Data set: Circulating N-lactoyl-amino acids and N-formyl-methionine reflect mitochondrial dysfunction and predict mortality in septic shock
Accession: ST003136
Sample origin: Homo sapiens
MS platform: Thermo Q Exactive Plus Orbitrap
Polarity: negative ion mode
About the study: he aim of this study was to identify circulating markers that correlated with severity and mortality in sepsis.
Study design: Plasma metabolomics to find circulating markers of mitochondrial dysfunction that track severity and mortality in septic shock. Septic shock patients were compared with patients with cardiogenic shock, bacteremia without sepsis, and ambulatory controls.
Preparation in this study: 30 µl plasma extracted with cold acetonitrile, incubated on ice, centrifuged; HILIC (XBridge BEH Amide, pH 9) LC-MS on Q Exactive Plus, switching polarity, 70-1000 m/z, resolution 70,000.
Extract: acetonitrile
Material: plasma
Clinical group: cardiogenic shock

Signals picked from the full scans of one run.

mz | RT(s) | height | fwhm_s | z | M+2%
161.082 | 158 | 1.1e5 | 18 | - | -
162.023 | 158 | 1.1e5 | 18 | - | -
283.191 | 158 | 1.1e5 | 15 | - | -
100.986 | 158 | 8.2e4 | 18 | - | -
161.056 | 158 | 7.3e4 | 14 | - | -
199.007 | 158 | 6.9e4 | 14 | - | -
567.263 | 158 | 6.6e4 | 16 | - | -
148.044 | 158 | 6.6e4 | 6 | - | -
317.124 | 158 | 6.3e4 | 14 | - | -
187.007 | 158 | 5.9e4 | 16 | - | -
530.310 | 158 | 5.7e4 | 14 | - | -
220.945 | 158 | 5.7e4 | 9 | - | -
264.130 | 158 | 5.1e4 | 7 | - | -
165.019 | 158 | 4.6e4 | 34 | - | -
261.088 | 158 | 4.3e4 | 10 | - | -
112.999 | 158 | 4.0e4 | 25 | - | -
143.035 | 160 | 4.6e5 | 16 | - | -
226.062 | 160 | 3.2e5 | 11 | - | -
180.034 | 160 | 3.1e5 | 11 | - | -
131.035 | 160 | 2.8e5 | 17 | - | -
439.164 | 160 | 2.1e5 | 12 | - | -
118.041 | 160 | 1.9e5 | 17 | - | -
112.004 | 160 | 1.7e5 | 11 | - | -
171.066 | 160 | 1.4e5 | 17 | - | -
323.019 | 160 | 1.3e5 | 15 | - | -
407.280 | 160 | 1.1e5 | 11 | - | -
194.068 | 160 | 1.1e5 | 11 | - | -
447.130 | 160 | 1.0e5 | 15 | - | -
373.150 | 160 | 9.2e4 | 11 | - | -
213.077 | 160 | 8.8e4 | 16 | - | -
164.978 | 160 | 8.4e4 | 17 | - | -
136.052 | 160 | 8.1e4 | 20 | - | -
123.045 | 160 | 6.2e4 | 24 | - | -
570.341 | 160 | 5.4e4 | 35 | - | -
167.046 | 160 | 5.4e4 | 17 | - | -
210.049 | 160 | 5.4e4 | 12 | - | -
377.197 | 160 | 4.1e4 | 7 | - | -
149.028 | 161 | 8.6e5 | 12 | - | -
137.036 | 161 | 7.5e5 | 10 | 1 | -
150.031 | 161 | 5.6e5 | 11 | - | -
197.032 | 161 | 2.3e5 | 12 | - | -
367.966 | 161 | 1.5e5 | 7 | 2 | -
219.124 | 161 | 1.4e5 | 15 | - | -
223.098 | 161 | 8.0e4 | 16 | - | -
105.019 | 161 | 7.5e4 | 17 | - | -
470.289 | 161 | 6.0e4 | 14 | - | -
194.906 | 161 | 5.5e4 | 15 | - | -
94.030 | 161 | 4.7e4 | 18 | - | -
213.017 | 162 | 3.6e5 | 11 | - | -
164.002 | 162 | 3.4e5 | 16 | - | -
169.012 | 162 | 3.0e5 | 19 | - | -
90.016 | 162 | 2.6e5 | 10 | - | -
210.044 | 162 | 2.3e5 | 11 | - | -
124.007 | 162 | 1.5e5 | 9 | - | -
190.994 | 162 | 1.5e5 | 10 | - | -
219.037 | 162 | 1.4e5 | 11 | - | -
87.037 | 162 | 1.2e5 | 7 | - | -
194.004 | 162 | 9.2e4 | 10 | - | -
144.111 | 162 | 8.1e4 | 19 | - | -
208.935 | 162 | 7.9e4 | 17 | - | -
122.037 | 162 | 6.6e4 | 11 | - | -
152.035 | 162 | 4.9e4 | 31 | - | -
151.993 | 162 | 4.9e4 | 7 | - | -
221.035 | 162 | 4.0e4 | 7 | - | -
140.047 | 163 | 6.6e5 | 11 | - | -
96.009 | 163 | 3.0e5 | 23 | - | -
215.015 | 163 | 1.4e5 | 14 | - | -
98.967 | 163 | 1.1e5 | 10 | - | -
165.078 | 163 | 1.0e5 | 11 | - | -
222.041 | 163 | 9.3e4 | 11 | - | -
166.027 | 163 | 6.7e4 | 18 | - | -
151.996 | 163 | 5.9e4 | 13 | - | -
250.109 | 163 | 5.4e4 | 18 | - | -
114.020 | 165 | 4.5e5 | 21 | - | -
269.151 | 165 | 3.1e5 | 34 | 1 | -
142.051 | 165 | 2.5e5 | 23 | - | -
96.970 | 165 | 2.4e5 | 10 | - | -
203.027 | 165 | 1.6e5 | 15 | - | -
117.051 | 165 | 1.2e5 | 12 | - | -
218.989 | 165 | 1.2e5 | 11 | - | -
221.999 | 165 | 1.2e5 | 11 | - | -
130.011 | 165 | 1.0e5 | 12 | - | -
226.997 | 165 | 8.7e4 | 13 | - | -
233.103 | 165 | 7.7e4 | 20 | - | -
258.044 | 165 | 5.8e4 | 15 | - | -
122.024 | 165 | 4.9e4 | 20 | - | -
225.009 | 165 | 3.8e4 | 10 | - | -
293.055 | 166 | 9.6e5 | 9 | 1 | 35
257.078 | 166 | 6.6e5 | 11 | 1 | -
128.035 | 166 | 6.0e5 | 23 | - | -
200.017 | 166 | 5.2e5 | 13 | - | -
197.007 | 166 | 4.4e5 | 13 | 1 | -
197.022 | 166 | 3.6e5 | 9 | - | -
125.036 | 166 | 2.9e5 | 9 | - | -
227.087 | 166 | 2.1e5 | 15 | - | -
167.066 | 166 | 2.0e5 | 16 | - | -
199.019 | 166 | 1.2e5 | 9 | - | -
86.970 | 166 | 1.1e5 | 13 | - | -
205.035 | 166 | 1.1e5 | 10 | - | -
144.967 | 166 | 7.6e4 | 11 | - | -
317.099 | 166 | 7.3e4 | 10 | - | -
184.098 | 166 | 6.7e4 | 18 | - | -
215.990 | 166 | 6.5e4 | 11 | - | -
307.059 | 166 | 6.5e4 | 10 | - | -
345.094 | 166 | 5.5e4 | 11 | - | -
147.977 | 166 | 4.7e4 | 6 | - | -
310.015 | 166 | 4.3e4 | 7 | - | -
220.094 | 166 | 3.8e4 | 17 | - | -
165.092 | 167 | 2.1e5 | 21 | - | -
127.001 | 167 | 2.0e5 | 30 | - | -
320.074 | 167 | 1.5e5 | 8 | - | -
203.042 | 167 | 1.0e5 | 9 | - | -
199.038 | 167 | 8.9e4 | 9 | - | -
210.088 | 167 | 6.8e4 | 12 | - | -
116.973 | 167 | 6.5e4 | 10 | - | -
331.104 | 167 | 5.3e4 | 10 | - | -
212.981 | 167 | 5.2e4 | 9 | - | -
308.071 | 167 | 4.9e4 | 19 | - | -
271.083 | 167 | 4.4e4 | 9 | - | -
100.012 | 167 | 3.8e4 | 18 | - | -
221.067 | 168 | 5.0e5 | 11 | 1 | -
172.022 | 168 | 1.7e5 | 21 | - | -
282.047 | 168 | 1.3e5 | 31 | - | -
204.051 | 168 | 4.0e4 | 14 | - | -
196.047 | 170 | 1.9e5 | 12 | - | -
249.062 | 170 | 7.3e4 | 11 | - | -
290.071 | 170 | 5.0e4 | 18 | - | -
203.002 | 170 | 4.4e4 | 20 | - | -
363.076 | 170 | 3.8e4 | 12 | - | -
436.136 | 171 | 5.4e5 | 7 | 1 | -
91.030 | 171 | 2.9e5 | 26 | - | -
300.039 | 171 | 1.9e5 | 31 | - | -
117.051 | 171 | 1.8e5 | 15 | - | -
340.104 | 171 | 1.7e5 | 7 | - | -
163.061 | 171 | 1.2e5 | 11 | - | -
240.025 | 171 | 9.3e4 | 18 | - | -
349.243 | 171 | 5.6e4 | 15 | - | -
229.002 | 171 | 5.6e4 | 26 | - | -
257.992 | 171 | 5.5e4 | 15 | - | -
223.082 | 171 | 5.1e4 | 11 | - | -
261.074 | 171 | 4.3e4 | 8 | - | -
342.119 | 171 | 4.2e4 | 5 | - | -
143.108 | 172 | 9.1e5 | 21 | - | -
87.045 | 172 | 5.2e5 | 17 | - | -
84.009 | 172 | 2.1e5 | 50 | - | -
117.060 | 172 | 1.7e5 | 25 | - | -
178.132 | 172 | 1.5e5 | 10 | - | -
375.106 | 172 | 1.0e5 | 8 | - | -
117.061 | 172 | 7.8e4 | 19 | - | -
227.054 | 172 | 6.2e4 | 13 | - | -
304.023 | 172 | 6.0e4 | 12 | - | -
114.936 | 172 | 5.6e4 | 49 | - | -
313.041 | 172 | 4.5e4 | 14 | - | -
281.124 | 172 | 4.3e4 | 7 | - | -
178.074 | 172 | 4.1e4 | 10 | - | -
370.078 | 172 | 3.8e4 | 9 | - | -
99.009 | 173 | 6.5e5 | 23 | - | -
73.030 | 173 | 5.6e5 | 7 | - | -
288.049 | 173 | 4.4e5 | 12 | 1 | -
291.059 | 173 | 2.9e5 | 13 | - | -
87.012 | 173 | 1.7e5 | 11 | - | -
125.024 | 173 | 1.5e5 | 24 | - | -
90.022 | 173 | 1.1e5 | 9 | - | -
310.031 | 173 | 6.6e4 | 13 | - | -
437.050 | 173 | 4.8e4 | 17 | - | -
307.033 | 173 | 4.6e4 | 7 | - | -
129.039 | 173 | 4.2e4 | 17 | - | -
177.970 | 174 | 1.6e5 | 6 | - | -
395.065 | 174 | 1.0e5 | 17 | - | -
155.071 | 174 | 9.0e4 | 35 | - | -
74.025 | 174 | 8.0e4 | 19 | - | -
243.077 | 174 | 6.4e4 | 32 | - | -
440.133 | 174 | 5.9e4 | 15 | - | -
580.132 | 174 | 5.3e4 | 14 | - | -
94.005 | 174 | 4.7e4 | 29 | - | -
277.976 | 176 | 2.4e5 | 15 | - | -
95.025 | 176 | 1.8e5 | 123 | - | -
77.040 | 176 | 1.5e5 | 11 | - | -
599.186 | 176 | 8.0e4 | 13 | - | -
145.025 | 176 | 5.7e4 | 21 | - | -
119.068 | 176 | 4.8e4 | 19 | - | -
263.067 | 176 | 4.5e4 | 9 | - | -
264.032 | 176 | 4.2e4 | 15 | - | -
352.016 | 176 | 4.1e4 | 17 | - | -
133.051 | 177 | 5.3e5 | 16 | 1 | 11
401.073 | 177 | 8.9e4 | 15 | - | -
199.058 | 177 | 7.1e4 | 25 | - | -
241.098 | 177 | 3.8e4 | 18 | - | -
151.061 | 178 | 8.8e5 | 11 | 1 | -
200.033 | 178 | 7.3e5 | 20 | 1 | -
135.065 | 178 | 2.5e5 | 18 | - | -
117.052 | 178 | 1.5e5 | 11 | - | -
177.972 | 178 | 1.4e5 | 17 | - | -
262.033 | 178 | 1.1e5 | 19 | - | -
111.009 | 178 | 9.8e4 | 24 | - | -
162.049 | 178 | 6.4e4 | 30 | - | -
461.094 | 178 | 4.4e4 | 14 | - | -
296.021 | 178 | 4.3e4 | 14 | - | -
241.047 | 178 | 4.2e4 | 11 | - | -
262.039 | 178 | 4.0e4 | 11 | - | -
73.030 | 179 | 5.1e5 | 11 | - | -
186.041 | 179 | 3.6e5 | 17 | - | -
460.148 | 179 | 2.1e5 | 11 | 1 | -
463.147 | 179 | 2.0e5 | 12 | - | -
317.066 | 179 | 9.8e4 | 9 | - | -
178.017 | 179 | 9.0e4 | 11 | - | -
339.166 | 179 | 7.5e4 | 11 | - | -
91.040 | 179 | 7.4e4 | 9 | - | -
383.192 | 179 | 5.1e4 | 11 | - | -
507.223 | 179 | 4.9e4 | 15 | - | -
364.053 | 179 | 4.6e4 | 17 | - | -
335.039 | 179 | 4.4e4 | 13 | - | -
284.089 | 180 | 5.8e5 | 12 | 1 | -
341.110 | 180 | 1.8e5 | 11 | - | -
360.109 | 180 | 1.0e5 | 11 | - | -
149.082 | 180 | 4.3e4 | 12 | - | -
122.025 | 180 | 4.0e4 | 9 | - | -
89.025 | 181 | 5.6e5 | 12 | - | -
141.092 | 181 | 2.7e5 | 6 | - | -
149.047 | 181 | 2.0e5 | 12 | - | -
295.140 | 181 | 6.2e4 | 12 | - | -
369.130 | 181 | 3.9e4 | 7 | - | -
216.034 | 183 | 4.9e5 | 12 | - | -
260.054 | 183 | 3.7e5 | 18 | 1 | -
320.065 | 183 | 8.1e4 | 11 | - | -
281.089 | 183 | 6.2e4 | 11 | - | -
324.095 | 183 | 5.4e4 | 12 | - | -
464.150 | 183 | 4.6e4 | 12 | - | -
130.051 | 183 | 3.9e4 | 18 | - | -
152.047 | 183 | 3.8e4 | 11 | - | -
161.046 | 184 | 9.4e5 | 31 | - | -
98.025 | 184 | 8.6e5 | 22 | 1 | -
124.002 | 184 | 2.5e5 | 26 | - | -
356.099 | 184 | 2.3e5 | 9 | - | -
106.041 | 184 | 9.7e4 | 38 | - | -
166.051 | 184 | 7.9e4 | 23 | - | -
276.028 | 184 | 6.2e4 | 14 | - | -
243.039 | 184 | 6.0e4 | 17 | - | -
134.047 | 184 | 5.9e4 | 33 | - | -
132.020 | 184 | 4.5e4 | 38 | - | -
263.029 | 185 | 3.4e5 | 19 | - | -
91.030 | 185 | 2.8e5 | 27 | - | -
581.241 | 185 | 2.0e5 | 32 | 1 | -
177.040 | 185 | 1.9e5 | 13 | - | -
382.091 | 185 | 1.3e5 | 9 | - | -
132.075 | 185 | 7.9e4 | 21 | - | -
191.108 | 185 | 4.9e4 | 27 | - | -
84.029 | 185 | 4.3e4 | 31 | - | -
147.066 | 186 | 4.8e5 | 14 | - | -
314.090 | 186 | 1.7e5 | 5 | - | -
336.072 | 186 | 1.5e5 | 5 | - | -
157.013 | 186 | 1.2e5 | 5 | - | -
201.027 | 186 | 7.4e4 | 14 | - | -
217.036 | 186 | 5.5e4 | 12 | - | -
264.130 | 186 | 5.4e4 | 6 | - | -
102.038 | 186 | 4.3e4 | 41 | - | -
141.092 | 187 | 5.0e5 | 8 | 1 | -
306.058 | 187 | 2.8e5 | 6 | - | -
142.066 | 187 | 2.2e5 | 11 | - | -
425.121 | 187 | 9.6e4 | 7 | - | -
245.130 | 187 | 6.9e4 | 9 | - | -
135.012 | 187 | 6.6e4 | 9 | - | -
344.208 | 187 | 5.0e4 | 9 | - | -
236.010 | 188 | 6.2e5 | 21 | 1 | 26
186.056 | 188 | 4.7e5 | 11 | 1 | -
195.087 | 188 | 2.1e5 | 8 | - | -
303.083 | 188 | 1.7e5 | 9 | - | -
239.009 | 188 | 1.2e5 | 7 | - | -
192.990 | 188 | 1.1e5 | 6 | - | -
371.015 | 188 | 6.2e4 | 8 | - | -
765.335 | 188 | 4.5e4 | 7 | - | -
251.114 | 188 | 4.1e4 | 13 | - | -
528.264 | 188 | 3.8e4 | 5 | - | -
73.030 | 190 | 5.5e5 | 23 | - | -
197.808 | 190 | 4.7e5 | 14 | - | -
195.811 | 190 | 3.8e5 | 9 | - | -
199.805 | 190 | 2.3e5 | 13 | - | -
135.066 | 190 | 2.2e5 | 7 | - | -
407.280 | 190 | 7.6e4 | 21 | - | -
123.056 | 190 | 4.8e4 | 93 | - | -
213.017 | 191 | 3.5e5 | 20 | - | -
286.925 | 191 | 1.9e5 | 8 | - | -
339.050 | 191 | 1.5e5 | 8 | - | -
215.014 | 191 | 1.3e5 | 20 | - | -
763.319 | 191 | 3.9e4 | 7 | - | -
202.072 | 192 | 2.1e5 | 10 | - | -
92.026 | 192 | 2.0e5 | 14 | - | -
439.164 | 192 | 1.8e5 | 10 | - | -
136.028 | 192 | 1.6e5 | 10 | - | -
331.117 | 192 | 1.2e5 | 9 | - | -
281.114 | 192 | 1.1e5 | 8 | - | -
226.049 | 192 | 7.4e4 | 15 | - | -
140.035 | 192 | 6.4e4 | 5 | - | -
458.102 | 192 | 6.2e4 | 7 | - | -
111.020 | 193 | 6.9e5 | 9 | - | -
112.047 | 193 | 4.9e5 | 5 | - | -
170.997 | 193 | 3.6e5 | 13 | - | -
144.045 | 193 | 2.9e5 | 8 | - | -
149.987 | 193 | 1.8e5 | 26 | - | -
288.922 | 193 | 1.7e5 | 9 | - | -
110.025 | 193 | 1.6e5 | 9 | - | -
112.045 | 193 | 1.4e5 | 8 | - | -
80.965 | 193 | 1.3e5 | 5 | - | -
137.892 | 193 | 1.3e5 | 15 | - | -
398.105 | 193 | 1.2e5 | 14 | - | -
167.837 | 193 | 1.1e5 | 13 | - | -
342.078 | 193 | 9.8e4 | 14 | - | -
281.020 | 193 | 9.8e4 | 7 | - | -
213.078 | 193 | 5.1e4 | 14 | - | -
220.887 | 193 | 4.9e4 | 33 | - | -
236.971 | 193 | 4.4e4 | 14 | - | -
136.892 | 194 | 9.1e5 | 16 | - | -
391.117 | 194 | 6.0e5 | 8 | 1 | 33
179.048 | 194 | 4.5e5 | 12 | - | -
85.030 | 194 | 4.2e5 | 16 | - | -
370.151 | 194 | 4.0e5 | 9 | 1 | -
135.895 | 194 | 3.1e5 | 16 | - | -
280.036 | 194 | 2.8e5 | 8 | - | -
159.030 | 194 | 2.4e5 | 29 | - | -
77.040 | 194 | 2.0e5 | 9 | - | -
245.026 | 194 | 2.0e5 | 8 | - | -
132.900 | 194 | 1.9e5 | 14 | - | -
246.044 | 194 | 1.7e5 | 13 | - | -
132.045 | 194 | 1.4e5 | 10 | - | -
412.055 | 194 | 1.3e5 | 12 | - | -
456.104 | 194 | 1.2e5 | 10 | - | -
287.090 | 194 | 1.2e5 | 9 | - | -
315.164 | 194 | 8.1e4 | 7 | - | -
250.949 | 194 | 7.8e4 | 8 | - | -
182.032 | 194 | 7.7e4 | 20 | - | -
187.134 | 194 | 7.7e4 | 7 | - | -
295.076 | 194 | 7.4e4 | 13 | - | -
197.032 | 194 | 7.0e4 | 15 | - | -
291.075 | 194 | 6.8e4 | 9 | - | -
200.057 | 194 | 6.6e4 | 9 | - | -
113.049 | 195 | 8.9e5 | 8 | - | -
117.019 | 195 | 7.7e5 | 7 | 1 | -
98.967 | 195 | 5.0e5 | 7 | - | -
267.109 | 195 | 4.6e5 | 9 | - | -
224.060 | 195 | 3.8e5 | 13 | - | -
257.078 | 195 | 2.0e5 | 7 | - | -
211.061 | 195 | 2.0e5 | 9 | - | -
434.122 | 195 | 1.4e5 | 9 | - | -
110.036 | 195 | 1.2e5 | 13 | - | -
301.052 | 195 | 1.0e5 | 14 | - | -
296.114 | 195 | 9.1e4 | 14 | - | -
123.902 | 195 | 8.4e4 | 31 | - | -
240.028 | 195 | 7.1e4 | 12 | - | -
617.218 | 195 | 6.2e4 | 10 | - | -
302.115 | 195 | 5.5e4 | 7 | - | -
198.840 | 195 | 5.4e4 | 10 | - | -
160.040 | 195 | 4.8e4 | 14 | - | -
71.014 | 197 | 2.8e5 | 14 | - | -
177.973 | 197 | 2.3e5 | 8 | - | -
178.132 | 197 | 2.1e5 | 6 | - | -
245.139 | 197 | 2.0e5 | 13 | - | -
275.036 | 197 | 1.5e5 | 13 | - | -
268.801 | 197 | 1.4e5 | 10 | - | -
178.018 | 197 | 1.1e5 | 7 | - | -
300.068 | 197 | 1.1e5 | 14 | - | -
248.096 | 197 | 7.0e4 | 15 | - | -
506.994 | 197 | 6.5e4 | 18 | - | -
442.142 | 197 | 6.0e4 | 15 | - | -
292.071 | 197 | 5.8e4 | 7 | - | -
312.109 | 197 | 5.2e4 | 9 | - | -
221.030 | 198 | 6.5e5 | 13 | 1 | -
152.884 | 198 | 3.4e5 | 12 | - | -
150.887 | 198 | 2.7e5 | 13 | - | -
265.061 | 198 | 2.5e5 | 10 | - | -
257.151 | 198 | 2.5e5 | 12 | - | -
149.046 | 198 | 2.4e5 | 12 | - | -
149.025 | 198 | 2.1e5 | 8 | - | -
263.084 | 198 | 1.3e5 | 5 | - | -
307.119 | 198 | 1.3e5 | 13 | - | -
210.842 | 198 | 1.3e5 | 8 | - | -
208.845 | 198 | 1.2e5 | 8 | - | -
465.249 | 198 | 1.1e5 | 13 | - | -
154.881 | 198 | 1.0e5 | 13 | - | -
226.997 | 198 | 1.0e5 | 16 | - | -
210.041 | 198 | 9.5e4 | 13 | - | -
207.088 | 198 | 9.5e4 | 8 | - | -
186.077 | 198 | 9.3e4 | 10 | - | -
315.075 | 198 | 9.3e4 | 9 | - | -
178.079 | 198 | 9.3e4 | 9 | - | -
171.832 | 198 | 9.1e4 | 10 | - | -
112.066 | 198 | 9.0e4 | 6 | - | -
302.065 | 198 | 8.7e4 | 10 | - | -
277.096 | 198 | 8.4e4 | 15 | - | -
277.033 | 198 | 7.8e4 | 8 | - | -
381.119 | 198 | 7.4e4 | 9 | - | -
283.109 | 198 | 7.4e4 | 8 | - | -
135.971 | 198 | 7.3e4 | 23 | - | -
151.022 | 198 | 7.0e4 | 6 | - | -
291.112 | 198 | 6.9e4 | 10 | - | -
262.060 | 198 | 6.6e4 | 7 | - | -
257.819 | 198 | 6.3e4 | 19 | - | -
199.007 | 198 | 6.1e4 | 8 | - | -
385.151 | 198 | 6.1e4 | 14 | - | -
166.860 | 198 | 5.8e4 | 7 | - | -
400.101 | 198 | 4.3e4 | 7 | - | -
